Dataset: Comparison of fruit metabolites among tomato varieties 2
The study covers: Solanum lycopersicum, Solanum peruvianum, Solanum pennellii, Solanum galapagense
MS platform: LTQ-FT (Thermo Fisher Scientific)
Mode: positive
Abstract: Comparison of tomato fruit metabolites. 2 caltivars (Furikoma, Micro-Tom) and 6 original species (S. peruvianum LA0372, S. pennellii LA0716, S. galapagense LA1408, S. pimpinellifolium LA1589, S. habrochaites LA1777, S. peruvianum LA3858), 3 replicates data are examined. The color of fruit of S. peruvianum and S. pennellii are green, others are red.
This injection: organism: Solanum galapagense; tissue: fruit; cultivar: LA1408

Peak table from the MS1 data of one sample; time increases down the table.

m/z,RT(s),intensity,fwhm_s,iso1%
478.287,2226,7.8e4,11,20
478.300,2226,3.0e4,11,26
143.118,2226,1.3e4,46,-
295.227,2227,1.1e4,14,-
782.505,2227,8.3e3,46,-
1118.687,2229,7.7e3,27,-
1123.643,2230,1.0e4,19,-
1390.854,2230,8.3e3,23,-
253.086,2232,2.0e4,28,-
435.275,2233,5.2e4,9,22
1125.689,2233,1.5e4,52,-
435.270,2233,1.4e4,6,-
811.402,2233,1.1e4,22,-
381.036,2236,2.5e4,19,-
239.212,2236,1.4e4,82,-
198.185,2236,9.8e3,41,-
810.450,2236,6.1e3,19,-
266.233,2238,3.6e4,39,-
611.276,2238,6.9e3,16,-
377.042,2240,9.1e4,85,-
235.179,2240,6.8e4,48,-
610.296,2240,1.3e4,41,-
540.957,2240,8.4e3,50,-
236.184,2241,7.1e4,11,-
295.227,2241,6.7e4,6,-
313.238,2241,2.4e4,11,-
308.001,2241,1.7e4,31,-
273.076,2241,1.5e4,20,-
784.558,2241,9.9e3,157,-
271.188,2241,9.0e3,11,-
1101.659,2241,7.9e3,17,-
780.585,2241,7.0e3,17,-
921.514,2243,2.2e4,9,-
284.328,2243,1.7e4,8,-
382.030,2243,1.5e4,16,-
380.042,2243,1.3e4,24,-
469.348,2243,1.1e4,55,-
786.596,2243,9.3e3,19,-
330.265,2244,1.8e4,8,-
833.522,2244,1.2e4,25,-
1139.615,2244,6.9e3,24,-
1123.719,2244,4.9e3,14,-
1120.733,2246,1.1e4,38,-
253.086,2247,1.7e4,14,-
273.076,2247,1.6e4,6,-
224.186,2249,1.2e4,33,-
610.274,2250,3.7e4,572,18
142.098,2250,2.8e4,30,-
655.392,2250,1.3e4,8,-
673.482,2250,8.5e3,35,-
810.885,2252,1.3e4,47,-
1390.853,2252,1.1e4,11,-
609.312,2252,6.3e3,30,-
782.541,2254,4.4e4,28,-
143.118,2255,1.1e4,19,-
782.505,2255,7.2e3,28,-
798.570,2255,6.1e3,10,-
249.206,2257,3.7e4,50,-
759.557,2257,2.4e4,148,-
540.605,2257,1.8e4,36,-
1367.851,2257,7.8e3,13,-
381.036,2258,2.3e4,8,-
607.266,2258,1.3e4,27,-
786.597,2258,1.1e4,11,-
790.562,2258,1.1e4,31,-
345.282,2258,7.1e3,8,-
376.023,2258,6.2e3,49,-
288.254,2260,2.7e4,9,-
273.076,2260,1.6e4,11,-
343.267,2260,8.6e3,39,-
774.567,2262,1.4e4,22,-
266.233,2263,3.3e4,6,-
381.036,2263,2.6e4,33,-
435.275,2263,2.1e4,6,-
253.086,2263,1.6e4,15,-
517.388,2265,3.7e4,11,-
273.076,2265,1.3e4,6,-
380.042,2265,9.6e3,22,-
477.387,2265,9.4e3,11,-
761.581,2265,7.5e3,17,-
378.020,2265,5.5e3,8,-
477.395,2266,6.3e4,11,30
495.406,2266,1.3e4,11,-
249.203,2266,6.4e3,11,-
478.287,2268,7.0e4,11,22
470.358,2268,1.1e4,15,-
478.300,2269,3.2e4,9,-
379.039,2272,6.9e4,19,-
266.233,2272,2.9e4,25,-
382.030,2272,1.6e4,33,-
469.347,2272,1.2e4,25,-
236.185,2274,6.2e4,9,-
343.267,2276,1.5e4,17,-
780.519,2277,1.1e4,24,-
1023.521,2277,7.0e3,11,-
266.229,2277,5.5e3,15,-
239.212,2279,1.2e4,18,-
415.207,2282,6.4e4,9,-
867.375,2282,6.3e4,9,53
1196.782,2282,2.9e4,12,78
649.387,2282,2.9e4,9,-
502.281,2282,2.5e4,8,-
794.240,2282,2.4e4,12,53
299.150,2282,1.8e4,8,-
460.271,2282,1.6e4,12,-
516.297,2282,1.4e4,14,-
376.051,2282,5.7e3,9,-
432.233,2283,2.7e4,11,-
446.255,2283,2.0e4,14,-
1023.457,2283,1.5e4,12,-
846.425,2283,1.1e4,6,-
540.622,2283,9.7e3,34,-
744.470,2285,1.9e4,6,-
1172.782,2285,1.7e4,9,102
453.169,2285,1.7e4,14,-
790.226,2285,8.9e3,14,-
470.358,2286,1.0e4,13,-
783.507,2286,5.6e3,12,-
313.238,2288,4.2e4,11,-
382.030,2288,1.7e4,19,-
253.086,2288,1.4e4,17,-
673.482,2288,1.0e4,17,-
782.540,2290,4.7e4,25,-
759.557,2291,2.5e4,23,-
142.098,2291,2.5e4,10,-
249.207,2291,2.5e4,11,-
309.998,2291,1.8e4,18,-
607.266,2291,1.6e4,19,-
833.523,2291,1.4e4,25,-
811.402,2291,1.1e4,34,-
782.505,2291,1.1e4,49,-
224.186,2291,1.1e4,75,-
235.176,2291,9.7e3,20,-
784.604,2293,6.9e3,17,-
515.315,2294,1.5e4,8,-
780.574,2294,1.1e4,22,-
609.241,2294,7.0e3,22,-
377.042,2296,8.3e4,92,-
515.323,2296,8.2e4,10,32
497.312,2296,4.7e4,10,29
381.036,2296,2.5e4,6,-
353.269,2296,1.6e4,8,-
329.233,2296,1.5e4,6,-
1125.687,2296,1.2e4,13,-
532.350,2297,3.8e4,10,-
229.144,2297,2.6e4,6,-
937.508,2297,1.6e4,10,-
377.048,2297,1.3e4,17,-
785.576,2297,1.2e4,80,-
611.278,2297,9.3e3,21,-
1141.663,2297,9.0e3,44,-
759.604,2297,7.9e3,16,-
249.206,2301,3.0e4,14,-
239.212,2301,1.1e4,19,-
266.233,2302,3.6e4,36,-
469.348,2302,9.4e3,25,-
1101.662,2302,8.6e3,55,-
142.098,2305,2.6e4,33,-
470.358,2305,1.2e4,28,-
381.036,2307,2.4e4,24,-
477.395,2307,2.2e4,11,-
810.939,2307,1.1e4,42,-
376.023,2307,6.4e3,17,-
1124.649,2307,6.1e3,14,-
378.020,2307,5.2e3,8,-
253.086,2309,2.0e4,61,-
359.752,2309,1.2e4,17,-
1120.734,2309,1.0e4,21,-
782.552,2310,6.6e4,235,-
783.592,2310,1.8e4,104,-
143.118,2310,1.3e4,17,-
377.046,2310,6.3e3,14,-
1123.643,2312,6.1e3,13,-
541.283,2313,3.9e4,54,-
541.617,2313,1.3e4,17,-
540.939,2313,1.2e4,21,-
551.353,2313,1.1e4,14,-
783.606,2313,9.1e3,109,-
782.540,2315,3.9e4,17,-
810.886,2315,1.2e4,19,-
273.076,2318,1.7e4,82,-
782.602,2320,1.7e4,117,-
540.938,2320,1.0e4,32,-
236.178,2320,6.5e3,13,-
380.041,2321,1.0e4,39,-
308.001,2323,2.1e4,75,-
524.373,2324,4.0e4,35,36
781.526,2324,7.7e3,28,-
810.450,2324,7.2e3,15,-
1495.791,2326,1.1e4,12,-
524.364,2326,1.0e4,27,-
1128.619,2327,3.5e4,10,63
379.044,2327,5.8e3,18,-
266.233,2329,3.4e4,7,-
810.399,2329,2.7e4,250,-
1120.737,2329,1.2e4,23,-
235.175,2329,8.8e3,40,-
610.213,2329,8.2e3,28,-
378.055,2329,5.2e3,14,-
309.998,2330,1.9e4,45,-
